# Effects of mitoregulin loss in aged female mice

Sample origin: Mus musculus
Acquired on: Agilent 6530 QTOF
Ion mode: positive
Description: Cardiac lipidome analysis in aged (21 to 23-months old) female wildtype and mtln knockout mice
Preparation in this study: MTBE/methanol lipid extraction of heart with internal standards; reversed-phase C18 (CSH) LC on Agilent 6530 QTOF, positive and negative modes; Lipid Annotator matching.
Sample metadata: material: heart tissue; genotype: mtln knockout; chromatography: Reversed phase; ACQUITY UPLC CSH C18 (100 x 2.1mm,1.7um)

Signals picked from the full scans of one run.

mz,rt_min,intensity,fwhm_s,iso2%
930.606,7.01,4.9e3,6,-
659.492,7.01,3.5e3,8,-
798.562,7.01,3.0e3,9,-
906.484,7.02,8.0e3,4,43
1486.035,7.02,2.1e3,4,-
1605.125,7.02,1.9e3,4,-
800.577,7.02,1.8e3,5,-
722.513,7.03,2.3e4,6,-
748.528,7.03,1.9e4,9,-
1576.105,7.03,7.6e3,6,-
1595.111,7.03,4.0e3,6,-
1512.048,7.03,2.9e3,3,-
1677.092,7.03,2.1e3,5,70
810.950,7.04,1.2e4,4,-
736.582,7.04,4.1e3,5,-
1577.069,7.04,3.9e3,4,-
754.571,7.04,3.8e3,11,-
1643.171,7.04,2.2e3,16,-
1513.056,7.06,7.5e3,6,-
1620.136,7.06,3.6e3,16,-
596.489,7.06,2.6e3,5,-
755.586,7.06,2.3e3,15,-
1602.118,7.07,9.0e3,8,-
1622.131,7.07,5.4e3,14,-
877.645,7.07,5.3e3,8,-
863.568,7.07,4.3e3,5,-
1495.132,7.07,2.1e3,5,-
802.576,7.07,1.9e3,15,-
1522.087,7.08,1.9e4,7,-
880.592,7.08,1.5e4,6,17
1584.119,7.08,1.0e4,11,-
774.546,7.08,9.9e3,7,-
891.664,7.08,4.8e3,9,26
700.572,7.08,4.2e3,6,-
910.582,7.08,3.4e3,6,-
1490.114,7.08,1.7e3,7,-
1603.090,7.09,5.9e3,4,-
751.556,7.10,1.0e4,6,-
1507.096,7.12,2.4e4,6,46
1624.152,7.12,8.4e3,9,-
859.680,7.12,3.8e3,6,-
760.922,7.13,2.2e4,6,-
771.530,7.14,3.3e3,9,-
1538.111,7.14,3.1e3,7,-
845.670,7.14,2.4e3,6,-
770.064,7.14,2.3e3,6,-
1575.615,7.15,1.9e3,4,-
1610.145,7.16,1.6e4,6,69
701.574,7.16,2.4e3,12,-
659.520,7.16,2.0e3,4,-
724.528,7.17,1.3e4,6,-
1626.158,7.17,5.2e3,15,94
624.417,7.17,4.5e3,6,-
708.514,7.17,4.5e3,6,66
694.497,7.17,3.7e3,6,18
607.391,7.17,3.5e3,6,-
936.599,7.17,2.1e3,6,-
884.616,7.17,2.0e3,11,-
1530.073,7.19,7.9e3,6,-
1498.084,7.19,7.7e3,5,52
1640.160,7.19,4.8e3,6,-
1595.147,7.19,3.0e3,14,-
1535.115,7.19,2.3e3,9,-
825.594,7.19,2.1e3,9,-
383.366,7.19,1.8e3,5,-
1604.159,7.20,2.2e4,5,75
842.572,7.20,1.4e4,8,22
838.569,7.20,1.3e4,9,-
1561.107,7.20,4.6e3,6,-
1636.161,7.20,4.6e3,6,75
826.585,7.20,2.0e3,15,-
1524.101,7.21,1.3e4,6,-
1602.165,7.21,1.1e4,8,-
690.538,7.21,5.9e3,6,-
1546.111,7.21,4.4e3,7,-
1480.051,7.21,2.8e3,5,-
1000.700,7.21,1.9e3,6,-
1608.156,7.22,7.8e3,9,-
1613.155,7.22,7.3e3,9,-
1526.107,7.22,5.9e3,6,-
1504.115,7.22,2.9e3,5,-
885.693,7.22,1.9e3,8,-
1536.117,7.22,1.9e3,7,-
726.539,7.22,1.8e3,6,-
827.609,7.22,1.8e3,4,-
1634.147,7.22,1.7e3,8,-
1639.158,7.23,1.7e3,10,-
1584.157,7.25,1.4e4,5,50
1553.131,7.25,3.7e3,17,-
1563.100,7.25,2.2e3,13,-
772.548,7.25,2.1e3,3,-
547.397,7.25,1.8e3,9,-
828.553,7.26,6.3e3,9,-
1506.079,7.26,3.5e3,5,-
610.405,7.26,2.8e3,5,-
868.616,7.26,2.1e3,4,-
567.912,7.27,1.4e4,6,-
1134.813,7.27,5.5e3,6,27
1317.973,7.27,1.9e3,6,48
376.298,7.27,1.7e3,28,-
450.431,7.28,1.2e4,6,7
659.494,7.28,8.5e3,4,-
995.604,7.28,7.5e3,6,50
856.581,7.28,4.2e3,6,-
509.504,7.28,3.3e3,6,-
788.548,7.29,1.9e4,4,-
1545.181,7.29,1.0e4,4,51
840.585,7.29,5.9e3,9,-
439.998,7.29,2.5e3,6,-
853.642,7.29,2.3e3,5,-
889.578,7.29,2.0e3,6,-
775.587,7.30,2.4e4,4,17
1537.177,7.30,9.2e3,6,-
906.607,7.30,8.3e3,6,18
1511.167,7.30,3.8e3,5,-
867.657,7.30,2.4e3,14,-
1561.179,7.32,1.2e4,5,52
1519.150,7.32,1.1e4,6,48
603.536,7.32,4.4e3,11,-
1482.068,7.32,2.6e3,5,53
738.515,7.32,2.1e3,8,-
736.537,7.32,2.0e3,11,-
692.560,7.33,1.6e4,7,13
1536.097,7.33,3.6e3,8,-
1469.114,7.33,2.5e3,5,36
1488.046,7.33,2.1e3,5,-
1530.093,7.34,4.1e3,9,-
1464.042,7.35,1.7e4,5,44
1539.086,7.35,7.0e3,6,-
910.640,7.35,1.7e3,7,-
750.750,7.36,2.3e4,4,-
1518.046,7.36,7.5e3,4,-
730.546,7.36,5.6e3,6,-
165.870,7.36,1.7e3,4,-
849.647,7.38,1.4e4,7,19
1494.085,7.38,4.1e3,7,-
1021.619,7.38,3.5e3,7,51
605.316,7.39,1.5e4,6,10
802.579,7.39,3.0e3,14,-
928.654,7.39,1.7e3,8,-
1544.103,7.40,1.3e4,4,-
1034.763,7.40,5.1e3,11,26
1520.086,7.40,4.5e3,5,-
619.440,7.40,2.1e3,8,-
475.379,7.40,2.0e3,9,-
865.650,7.41,1.1e4,6,-
1490.059,7.41,8.8e3,5,48
433.330,7.41,2.7e3,6,-
800.548,7.42,3.8e3,6,-
718.575,7.43,2.2e4,7,-
1209.784,7.43,4.8e3,6,-
1563.100,7.43,2.7e3,6,-
497.540,7.43,2.2e3,6,-
1575.105,7.43,2.2e3,6,-
415.212,7.43,1.9e3,23,-
1570.108,7.45,1.1e4,6,53
396.420,7.45,1.0e4,6,-
702.495,7.45,6.0e3,6,-
517.887,7.45,5.2e3,11,-
483.526,7.45,3.0e3,7,-
432.244,7.45,1.9e3,23,-
1587.129,7.45,1.8e3,6,-
1403.976,7.45,1.8e3,6,44
1517.093,7.46,9.6e3,7,-
1581.114,7.46,4.9e3,8,-
844.611,7.46,4.1e3,7,-
838.589,7.46,3.7e3,4,-
647.461,7.46,3.5e3,6,19
344.228,7.46,2.9e3,25,-
1596.130,7.46,2.6e3,7,-
1593.125,7.46,2.4e3,4,-
861.642,7.47,1.3e4,6,17
875.664,7.47,8.4e3,6,22
656.525,7.47,2.7e3,6,-
781.568,7.48,8.0e3,5,-
522.598,7.48,5.1e3,6,-
300.201,7.48,4.5e3,24,-
391.285,7.48,3.2e3,21,-
1192.804,7.48,3.2e3,6,-
1578.119,7.48,3.2e3,6,-
194.117,7.48,2.6e3,23,-
256.175,7.48,2.4e3,23,-
338.342,7.48,2.3e3,27,-
606.510,7.48,2.1e3,6,-
242.284,7.48,2.0e3,27,-
195.122,7.49,1.0e4,25,-
771.581,7.49,7.1e3,5,-
732.589,7.49,5.3e3,3,-
1547.112,7.49,4.2e3,9,-
283.175,7.49,3.0e3,24,-
239.148,7.51,9.0e3,24,-
288.289,7.51,7.0e3,22,-
134.117,7.51,6.6e3,10,-
224.128,7.51,6.3e3,23,-
828.557,7.51,5.5e3,6,-
849.626,7.51,4.1e3,4,-
186.058,7.51,3.9e3,10,-
801.082,7.51,3.8e3,5,-
826.584,7.51,3.5e3,7,-
534.393,7.51,3.0e3,4,-
